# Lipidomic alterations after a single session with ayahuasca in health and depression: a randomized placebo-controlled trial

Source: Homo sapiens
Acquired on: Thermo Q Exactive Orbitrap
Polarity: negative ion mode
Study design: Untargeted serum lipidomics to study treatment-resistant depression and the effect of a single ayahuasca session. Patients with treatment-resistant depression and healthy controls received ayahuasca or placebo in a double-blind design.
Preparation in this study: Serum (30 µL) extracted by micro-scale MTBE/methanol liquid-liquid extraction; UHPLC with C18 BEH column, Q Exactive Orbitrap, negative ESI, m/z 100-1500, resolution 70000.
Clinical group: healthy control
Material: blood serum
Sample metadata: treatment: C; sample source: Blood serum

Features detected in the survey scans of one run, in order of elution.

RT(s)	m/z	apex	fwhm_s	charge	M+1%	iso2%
87	536.2500	1.0e5	5	-	-	-
87	374.9198	8.3e4	23	-	-	-
88	148.9701	2.7e5	50	-	-	-
88	509.2313	1.3e5	3	-	-	-
88	430.8609	1.2e5	20	-	-	-
88	171.0663	8.4e4	33	-	-	-
90	125.9001	1.1e5	7	-	-	-
91	147.9630	1.7e5	62	-	-	-
91	1077.5221	9.3e4	4	1	104	-
92	141.0114	3.5e5	24	-	-	-
93	140.9734	1.4e5	5	-	-	-
93	141.0631	1.2e5	13	-	-	-
94	385.1783	1.0e5	4	-	-	-
94	355.1678	1.0e5	4	-	-	-
94	314.8733	9.7e4	62	-	-	-
94	494.8281	8.5e4	22	-	-	-
94	178.0954	8.2e4	26	-	-	-
94	434.8613	4.1e5	63	-	-	-
94	431.1838	3.1e5	5	1	25	-
94	499.1716	2.7e5	5	1	33	-
94	357.9747	8.8e4	24	-	-	-
96	225.1860	4.1e5	7	1	19	-
96	572.8053	9.3e4	29	-	-	-
97	289.9087	8.5e4	54	-	-	-
98	448.8463	8.0e4	16	-	-	-
99	575.2861	9.2e4	5	-	-	-
100	146.9598	1.3e5	20	-	-	-
100	279.9180	1.2e5	4	-	-	-
100	172.9499	8.4e4	15	-	-	-
100	270.8985	8.0e4	53	-	-	-
101	188.8975	1.8e5	50	-	-	-
101	469.8855	1.4e5	25	-	-	-
102	292.9460	4.6e5	63	-	-	-
102	457.2353	1.8e5	6	-	-	-
102	220.1190	1.2e5	7	-	-	-
102	188.0353	1.0e5	53	-	-	-
103	373.8976	1.6e5	16	-	-	-
103	436.8581	8.0e4	43	-	-	-
104	220.9960	1.1e5	39	-	-	-
104	125.9000	1.1e5	16	-	-	-
104	442.2653	7.9e4	18	-	-	-
105	140.9129	9.9e4	53	-	-	-
106	346.8786	2.4e5	50	1	24	-
106	233.9783	1.4e5	65	-	-	-
106	236.9530	1.0e5	45	-	-	-
106	130.9922	9.5e4	22	-	-	-
106	125.9000	8.5e4	10	-	-	-
106	470.2790	7.6e4	15	-	-	-
107	355.9778	4.5e5	63	-	-	-
107	129.0194	8.3e4	34	-	-	-
108	312.8989	2.1e5	55	-	-	-
108	433.2356	3.5e5	7	1	23	-
108	546.2592	1.5e5	25	1	33	-
108	140.9738	1.2e5	4	-	-	-
108	512.8385	1.2e5	25	-	-	-
109	311.9016	3.2e5	50	-	-	-
109	469.2840	3.0e5	51	-	-	-
109	294.8883	1.8e5	56	-	-	-
109	334.8965	1.7e5	31	-	-	-
109	564.2818	1.1e5	4	-	-	-
109	537.2621	9.8e4	5	-	-	-
109	442.8665	8.5e4	28	-	-	-
111	375.8940	1.6e5	65	-	-	-
111	365.8885	1.0e5	22	-	-	-
112	197.9631	2.6e5	4	-	-	-
112	144.0278	2.2e5	26	-	-	-
112	230.0281	9.8e4	4	-	-	-
114	496.8900	1.8e5	13	-	-	-
114	181.0094	3.7e5	8	-	-	-
114	129.9759	3.0e5	6	-	-	-
114	449.0979	2.0e5	6	-	-	-
114	522.8974	1.7e5	5	-	-	-
114	315.1448	1.6e5	5	-	-	-
114	283.0286	1.4e5	13	-	-	-
115	440.9980	4.8e5	4	-	-	-
115	478.9338	4.6e5	9	1	24	-
115	582.9189	4.5e5	6	1	23	-
115	567.0060	4.4e5	5	-	-	-
115	410.9870	3.6e5	4	-	-	-
115	738.9998	3.6e5	3	-	-	-
115	545.0151	3.4e5	5	-	-	-
115	649.0091	3.4e5	4	-	-	-
115	879.0443	3.3e5	2	-	-	-
115	574.9932	3.1e5	4	-	-	-
115	783.0265	3.0e5	3	-	-	-
115	523.0005	3.0e5	3	-	-	-
115	364.9786	2.9e5	5	-	-	-
115	664.9222	2.7e5	4	-	-	-
115	591.0248	2.6e5	3	-	-	-
115	194.9886	2.6e5	4	-	-	-
115	276.9919	2.6e5	3	-	-	-
115	608.9911	2.5e5	3	-	-	-
115	318.0372	2.4e5	4	-	-	-
115	664.9766	2.1e5	4	-	-	-
115	417.2127	2.1e5	5	-	-	-
115	389.0766	2.1e5	5	-	-	-
115	357.1920	1.9e5	4	-	-	-
115	329.1604	1.8e5	5	-	-	-
115	317.1602	1.8e5	5	-	-	-
115	475.2552	1.7e5	4	-	-	-
115	338.9606	1.7e5	7	-	-	-
115	461.1769	1.6e5	3	-	-	-
115	389.2181	1.6e5	3	-	-	-
115	297.0080	1.5e5	10	-	-	-
115	445.2436	1.4e5	3	-	-	-
115	388.9843	1.4e5	5	-	-	-
115	331.1398	1.3e5	7	-	-	-
115	547.3113	1.3e5	4	-	-	-
115	271.1189	1.2e5	4	-	-	-
115	313.1656	1.1e5	9	-	-	-
115	113.0608	1.1e5	8	-	-	-
115	415.1973	1.1e5	8	-	-	-
115	404.9512	1.1e5	6	-	-	-
115	433.2078	1.1e5	5	-	-	-
115	178.0446	9.6e4	6	-	-	-
115	197.0794	9.6e4	7	-	-	-
115	361.1869	9.1e4	13	-	-	-
115	360.9428	8.9e4	5	-	-	-
115	225.1127	7.7e4	25	-	-	-
116	127.9965	4.9e5	6	-	-	-
116	526.9876	4.4e5	4	-	-	-
116	492.9900	4.2e5	4	-	-	-
116	282.9481	4.0e5	7	-	-	-
116	656.9967	3.6e5	5	-	-	-
116	364.9510	3.1e5	6	-	-	-
116	307.9976	2.8e5	3	-	-	-
116	225.9944	2.6e5	3	-	-	-
116	472.0036	2.6e5	3	-	-	-
116	390.3122	2.4e5	4	-	-	-
116	467.3132	2.4e5	7	-	-	-
116	627.0181	2.2e5	4	-	-	-
116	413.0027	2.1e5	4	-	-	-
116	431.2285	2.0e5	5	-	-	-
116	331.0001	2.0e5	4	-	-	-
116	194.9398	2.0e5	12	-	-	-
116	282.9756	1.9e5	5	-	-	-
116	600.8751	1.9e5	5	-	-	-
116	273.1349	1.9e5	4	-	-	-
116	578.8931	1.8e5	7	-	-	-
116	660.8963	1.8e5	7	-	-	-
116	359.1711	1.8e5	5	-	-	-
116	155.0324	1.6e5	6	-	-	-
116	660.8409	1.5e5	4	-	-	-
116	183.0047	1.4e5	10	-	-	-
116	275.1502	1.4e5	4	-	-	-
116	171.0276	1.4e5	7	-	-	-
116	446.9541	1.4e5	4	-	-	-
116	337.2358	1.3e5	4	-	-	-
116	227.0532	1.3e5	7	-	-	-
116	746.9257	1.3e5	4	-	-	-
116	259.1551	1.2e5	7	-	-	-
116	403.1970	1.2e5	7	-	-	-
116	327.0004	1.2e5	10	-	-	-
116	137.0246	1.2e5	7	-	-	-
116	299.1500	1.1e5	9	-	-	-
116	399.0401	1.1e5	6	-	-	-
116	176.9291	9.5e4	7	-	-	-
116	217.1081	9.5e4	29	-	-	-
117	200.9451	4.9e5	11	-	-	-
117	582.9733	3.6e5	6	-	-	-
117	118.9696	3.1e5	10	-	-	-
117	256.9579	2.5e5	10	-	-	-
117	301.2174	1.8e5	9	-	-	-
117	440.8948	1.7e5	6	-	-	-
117	201.0770	1.7e5	5	-	-	-
117	333.1554	1.7e5	4	-	-	-
117	198.9756	1.6e5	7	-	-	-
117	537.3466	1.6e5	4	-	-	-
117	415.2337	1.5e5	4	-	-	-
117	375.1663	1.5e5	5	-	-	-
117	240.9453	1.4e5	21	-	-	-
117	141.2327	1.4e5	6	-	-	-
117	429.2127	1.3e5	5	-	-	-
117	401.2178	1.2e5	7	-	-	-
117	301.1655	1.1e5	4	-	-	-
117	429.2490	9.5e4	11	-	-	-
117	139.0767	8.7e4	8	-	-	-
117	343.1761	8.6e4	10	-	-	-
117	313.1291	8.5e4	7	-	-	-
117	255.9601	2.4e5	13	-	-	-
117	359.9463	1.8e5	6	-	-	-
117	560.9367	1.4e5	6	-	-	-
117	426.9332	1.4e5	7	-	-	-
117	300.0095	1.1e5	11	-	-	-
117	163.0401	1.1e5	17	-	-	-
118	336.9097	3.9e5	13	-	-	-
118	337.9647	1.3e5	8	-	-	-
118	339.2901	9.8e4	21	-	-	-
119	556.8568	1.7e5	16	-	-	-
119	374.9200	8.1e4	5	-	-	-
120	168.0025	7.8e4	3	-	-	-
120	474.9080	7.7e4	13	-	-	-
120	197.9632	2.9e5	6	-	-	-
120	144.0276	2.4e5	5	-	-	-
120	230.0280	1.6e5	7	-	-	-
120	229.0448	7.9e4	65	-	-	-
121	121.9441	4.4e5	84	-	-	-
121	234.1579	2.4e5	9	-	-	-
123	396.8763	1.1e5	18	-	-	-
123	125.9001	9.4e4	14	-	-	-
